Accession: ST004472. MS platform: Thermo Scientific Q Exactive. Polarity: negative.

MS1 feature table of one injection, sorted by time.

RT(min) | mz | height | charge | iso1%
2.38 | 371.165 | 2.4e5 | - | -
2.38 | 457.153 | 2.1e5 | - | -
2.38 | 489.324 | 1.7e5 | - | -
2.38 | 348.159 | 1.6e5 | - | -
2.39 | 480.278 | 6.5e5 | 1 | 45
2.39 | 281.100 | 6.3e5 | - | -
2.39 | 300.199 | 5.4e5 | - | -
2.39 | 773.531 | 4.4e5 | - | -
2.39 | 381.058 | 3.3e5 | - | -
2.39 | 317.248 | 2.4e5 | - | -
2.39 | 221.104 | 1.8e5 | - | -
2.39 | 569.277 | 1.7e5 | - | -
2.39 | 271.228 | 1.4e5 | - | -
2.39 | 747.516 | 5.8e5 | 1 | 44
2.39 | 235.170 | 5.3e5 | - | -
2.39 | 255.132 | 5.2e5 | - | -
2.39 | 589.519 | 5.2e5 | 1 | 62
2.39 | 111.975 | 2.6e5 | - | -
2.39 | 385.179 | 1.8e5 | - | -
2.39 | 233.012 | 1.7e5 | - | -
2.39 | 84.951 | 1.0e5 | - | -
2.40 | 315.232 | 4.6e5 | - | -
2.40 | 583.472 | 4.5e5 | 1 | 50
2.40 | 182.045 | 3.5e5 | - | -
2.40 | 79.957 | 3.4e5 | - | -
2.40 | 327.959 | 3.2e5 | - | -
2.40 | 627.273 | 3.2e5 | - | -
2.40 | 294.619 | 3.2e5 | - | -
2.40 | 377.236 | 3.2e5 | - | -
2.40 | 82.954 | 3.1e5 | - | -
2.40 | 562.491 | 2.6e5 | - | -
2.40 | 581.550 | 2.5e5 | - | -
2.40 | 608.859 | 2.2e5 | - | -
2.40 | 421.271 | 2.1e5 | - | -
2.40 | 339.252 | 2.0e5 | - | -
2.40 | 80.965 | 1.7e5 | - | -
2.40 | 122.975 | 1.7e5 | - | -
2.40 | 468.119 | 1.7e5 | - | -
2.40 | 70.942 | 8.2e4 | - | -
2.40 | 380.255 | 3.3e5 | - | -
2.40 | 421.298 | 3.2e5 | - | -
2.40 | 289.110 | 1.6e5 | - | -
2.41 | 286.184 | 6.6e5 | - | -
2.41 | 153.981 | 4.2e5 | - | -
2.41 | 335.151 | 2.9e5 | - | -
2.41 | 309.169 | 2.0e5 | - | -
2.41 | 319.241 | 1.8e5 | - | -
2.41 | 403.288 | 1.6e5 | - | -
2.41 | 654.301 | 6.5e5 | - | -
2.41 | 286.272 | 6.3e5 | - | -
2.41 | 553.518 | 3.8e5 | - | -
2.41 | 500.137 | 3.7e5 | - | -
2.41 | 289.616 | 3.2e5 | - | -
2.41 | 263.129 | 2.9e5 | - | -
2.41 | 670.295 | 2.2e5 | - | -
2.41 | 345.281 | 2.0e5 | - | -
2.41 | 292.620 | 1.9e5 | - | -
2.41 | 154.014 | 1.8e5 | - | -
2.41 | 191.107 | 1.7e5 | - | -
2.41 | 143.071 | 1.7e5 | - | -
2.42 | 233.154 | 4.3e5 | - | -
2.42 | 271.228 | 4.1e5 | - | -
2.42 | 341.269 | 4.1e5 | - | -
2.42 | 404.150 | 3.0e5 | - | -
2.42 | 375.220 | 2.9e5 | - | -
2.42 | 296.267 | 2.7e5 | - | -
2.42 | 554.522 | 2.6e5 | - | -
2.42 | 559.116 | 2.6e5 | - | -
2.42 | 399.089 | 2.4e5 | - | -
2.42 | 271.255 | 2.2e5 | - | -
2.42 | 839.486 | 2.1e5 | - | -
2.42 | 199.133 | 1.8e5 | - | -
2.42 | 107.050 | 8.1e4 | - | -
2.42 | 608.357 | 3.8e5 | - | -
2.42 | 293.248 | 2.6e5 | - | -
2.42 | 393.267 | 2.0e5 | - | -
2.42 | 457.331 | 1.9e5 | - | -
2.42 | 96.960 | 1.8e5 | - | -
2.42 | 246.007 | 1.8e5 | - | -
2.42 | 211.133 | 1.8e5 | - | -
2.42 | 375.256 | 1.3e5 | - | -
2.43 | 393.240 | 5.3e5 | 1 | 34
2.43 | 239.107 | 4.3e5 | - | -
2.43 | 329.269 | 4.1e5 | - | -
2.43 | 187.097 | 4.1e5 | - | -
2.43 | 444.163 | 3.9e5 | - | -
2.43 | 301.238 | 2.7e5 | - | -
2.43 | 578.244 | 2.2e5 | - | -
2.43 | 384.311 | 2.1e5 | - | -
2.43 | 275.045 | 2.0e5 | - | -
2.43 | 136.891 | 9.5e4 | - | -
2.43 | 525.487 | 3.3e5 | - | -
2.43 | 340.137 | 3.0e5 | - | -
2.43 | 668.280 | 2.7e5 | - | -
2.43 | 255.631 | 2.5e5 | - | -
2.43 | 275.201 | 2.2e5 | - | -
2.43 | 249.150 | 1.7e5 | - | -
2.43 | 793.501 | 7.9e4 | - | -
2.44 | 163.040 | 4.4e5 | - | -
2.44 | 341.671 | 3.7e5 | - | -
2.44 | 592.864 | 2.6e5 | 2 | 80
2.44 | 446.326 | 2.2e5 | - | -
2.44 | 134.894 | 2.1e5 | - | -
2.44 | 681.259 | 1.4e5 | - | -
2.44 | 71.012 | 9.0e4 | - | -
2.44 | 272.168 | 6.8e5 | - | -
2.44 | 374.139 | 2.9e5 | - | -
2.44 | 557.456 | 2.2e5 | - | -
2.44 | 483.441 | 1.9e5 | - | -
2.45 | 451.150 | 5.0e5 | - | -
2.45 | 256.101 | 4.2e5 | - | -
2.45 | 281.396 | 3.9e5 | - | -
2.45 | 295.133 | 2.5e5 | - | -
2.45 | 149.024 | 2.1e5 | - | -
2.45 | 319.227 | 1.9e5 | - | -
2.45 | 298.942 | 1.1e5 | - | -
2.45 | 592.362 | 4.9e5 | - | -
2.45 | 309.169 | 1.4e5 | - | -
2.45 | 640.249 | 1.2e5 | - | -
2.46 | 236.105 | 5.4e5 | - | -
2.46 | 270.076 | 2.4e5 | - | -
2.46 | 299.075 | 2.4e5 | - | -
2.46 | 485.326 | 2.1e5 | - | -
2.46 | 286.622 | 1.8e5 | - | -
2.46 | 321.171 | 1.6e5 | - | -
2.46 | 239.201 | 1.5e5 | - | -
2.46 | 509.456 | 1.5e5 | - | -
2.46 | 328.118 | 1.1e5 | - | -
2.46 | 120.016 | 9.6e4 | - | -
2.46 | 223.170 | 3.9e5 | - | -
2.46 | 291.124 | 1.8e5 | - | -
2.46 | 313.238 | 1.7e5 | - | -
2.46 | 552.298 | 1.6e5 | - | -
2.46 | 220.146 | 1.6e5 | - | -
2.46 | 367.042 | 1.6e5 | - | -
2.46 | 145.050 | 1.1e5 | - | -
2.47 | 195.139 | 5.5e5 | 1 | 19
2.47 | 343.227 | 4.0e5 | 1 | 27
2.47 | 509.363 | 2.2e5 | - | -
2.47 | 207.139 | 2.1e5 | - | -
2.47 | 537.394 | 2.0e5 | 1 | 25
2.47 | 255.160 | 1.2e5 | - | -
2.47 | 452.153 | 1.2e5 | - | -
2.47 | 258.991 | 1.2e5 | - | -
2.47 | 278.605 | 1.1e5 | - | -
2.47 | 281.118 | 1.1e5 | - | -
2.47 | 325.238 | 1.0e5 | - | -
2.47 | 376.195 | 9.2e4 | - | -
2.47 | 345.243 | 8.4e4 | - | -
2.47 | 221.154 | 4.7e5 | - | -
2.47 | 225.186 | 1.6e5 | - | -
2.47 | 87.008 | 1.3e5 | - | -
2.47 | 187.133 | 1.2e5 | - | -
2.47 | 324.161 | 1.2e5 | - | -
2.47 | 185.118 | 1.2e5 | - | -
2.47 | 356.153 | 1.0e5 | - | -
2.47 | 141.092 | 1.0e5 | - | -
2.47 | 375.159 | 8.4e4 | - | -
2.47 | 399.184 | 7.9e4 | - | -
2.48 | 328.663 | 3.8e5 | - | -
2.48 | 356.171 | 3.8e5 | - | -
2.48 | 214.189 | 1.9e5 | - | -
2.48 | 545.314 | 1.9e5 | - | -
2.48 | 367.165 | 1.1e5 | - | -
2.48 | 359.180 | 8.3e4 | - | -
2.48 | 529.282 | 7.9e4 | - | -
2.48 | 449.149 | 7.6e4 | - | -
2.48 | 193.123 | 3.6e5 | - | -
2.48 | 401.199 | 3.3e5 | - | -
2.48 | 221.082 | 3.2e5 | - | -
2.48 | 239.129 | 1.2e5 | - | -
2.48 | 225.055 | 9.7e4 | - | -
2.48 | 357.101 | 9.1e4 | - | -
2.48 | 197.118 | 8.1e4 | - | -
2.48 | 284.093 | 7.6e4 | - | -
2.49 | 331.171 | 1.1e5 | - | -
2.49 | 173.118 | 1.2e5 | - | -
2.50 | 531.298 | 4.9e5 | - | -
2.50 | 315.196 | 3.2e5 | 1 | 25
2.50 | 387.238 | 2.4e5 | 1 | 25
2.50 | 334.161 | 2.0e5 | 2 | 45
2.50 | 164.144 | 1.8e5 | - | -
2.50 | 314.582 | 1.3e5 | - | -
2.51 | 327.154 | 2.8e5 | - | -
2.51 | 209.097 | 2.0e5 | - | -
2.51 | 335.151 | 1.8e5 | - | -
2.51 | 417.195 | 1.7e5 | - | -
2.51 | 338.179 | 1.7e5 | - | -
2.51 | 279.139 | 1.2e5 | - | -
2.51 | 341.003 | 1.2e5 | - | -
2.51 | 402.202 | 9.8e4 | - | -
2.51 | 279.081 | 9.1e4 | - | -
2.51 | 283.986 | 8.6e4 | - | -
2.51 | 415.179 | 7.6e4 | - | -
2.51 | 326.147 | 8.7e4 | - | -
2.52 | 340.161 | 8.7e4 | - | -
2.53 | 276.029 | 2.9e5 | - | -
2.53 | 293.212 | 1.3e5 | - | -
2.53 | 327.655 | 1.3e5 | - | -
2.53 | 244.101 | 1.1e5 | - | -
